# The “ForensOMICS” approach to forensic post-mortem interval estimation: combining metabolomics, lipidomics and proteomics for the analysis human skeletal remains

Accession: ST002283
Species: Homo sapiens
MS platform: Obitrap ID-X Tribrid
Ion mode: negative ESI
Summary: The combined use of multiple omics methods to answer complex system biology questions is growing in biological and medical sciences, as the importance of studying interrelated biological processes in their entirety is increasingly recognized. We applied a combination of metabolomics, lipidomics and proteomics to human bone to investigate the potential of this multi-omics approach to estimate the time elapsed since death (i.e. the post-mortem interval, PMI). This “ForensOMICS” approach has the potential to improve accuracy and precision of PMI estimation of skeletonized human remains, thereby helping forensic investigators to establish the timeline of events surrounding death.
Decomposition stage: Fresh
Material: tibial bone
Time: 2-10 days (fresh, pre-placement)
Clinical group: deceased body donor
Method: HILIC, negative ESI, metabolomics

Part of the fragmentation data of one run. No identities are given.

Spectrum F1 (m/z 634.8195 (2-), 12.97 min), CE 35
115.317 9
162.242 11
164.926 20
173.400 38
173.409 100
174.956 22
294.884 39
304.911 38
430.858 23
1118.446 14

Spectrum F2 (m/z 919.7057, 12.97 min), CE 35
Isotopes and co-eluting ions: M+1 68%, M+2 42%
741.604 21
742.606 100
874.702 41

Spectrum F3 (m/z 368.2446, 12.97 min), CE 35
72.004 30
79.870 27
82.016 27
101.850 29
179.805 25
224.076 55
296.096 47
309.992 28
324.092 100
326.308 31

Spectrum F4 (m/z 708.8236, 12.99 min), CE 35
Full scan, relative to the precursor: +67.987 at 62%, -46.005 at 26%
125.024 40
164.927 100
174.956 92
232.914 46
242.943 64
261.737 41
300.901 46
368.890 82
468.177 40
652.709 40

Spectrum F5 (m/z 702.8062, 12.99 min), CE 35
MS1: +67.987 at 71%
94.034 39
174.956 71
294.885 87
304.914 100
347.033 46
675.448 54

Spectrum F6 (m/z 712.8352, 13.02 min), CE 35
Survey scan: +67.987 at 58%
107.050 17
174.956 44
304.914 100
359.935 16
372.901 23
440.888 28
474.740 17
651.499 17
663.232 16
709.326 16

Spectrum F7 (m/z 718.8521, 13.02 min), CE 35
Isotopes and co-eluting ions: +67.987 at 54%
97.923 22
123.904 23
174.956 100
180.105 24
242.942 42
261.774 26
310.930 26
378.919 42
541.463 22
672.363 54

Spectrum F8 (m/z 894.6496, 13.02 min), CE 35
160.935 87
209.964 100
213.143 80
392.272 95
485.734 90
486.497 96
499.922 100

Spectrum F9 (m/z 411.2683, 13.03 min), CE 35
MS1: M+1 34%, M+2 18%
78.918 100
110.133 47
127.032 43
149.035 47
261.069 51

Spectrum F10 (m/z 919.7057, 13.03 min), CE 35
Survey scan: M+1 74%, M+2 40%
610.511 5
741.604 25
742.607 100
874.702 43

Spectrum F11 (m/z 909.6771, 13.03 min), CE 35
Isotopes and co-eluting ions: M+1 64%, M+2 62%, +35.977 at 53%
270.699 88
280.213 91
283.986 95
583.845 100
673.499 92

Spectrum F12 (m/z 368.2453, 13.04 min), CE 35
109.034 35
157.947 31
199.044 43
224.076 55
296.096 78
324.092 100
363.078 30
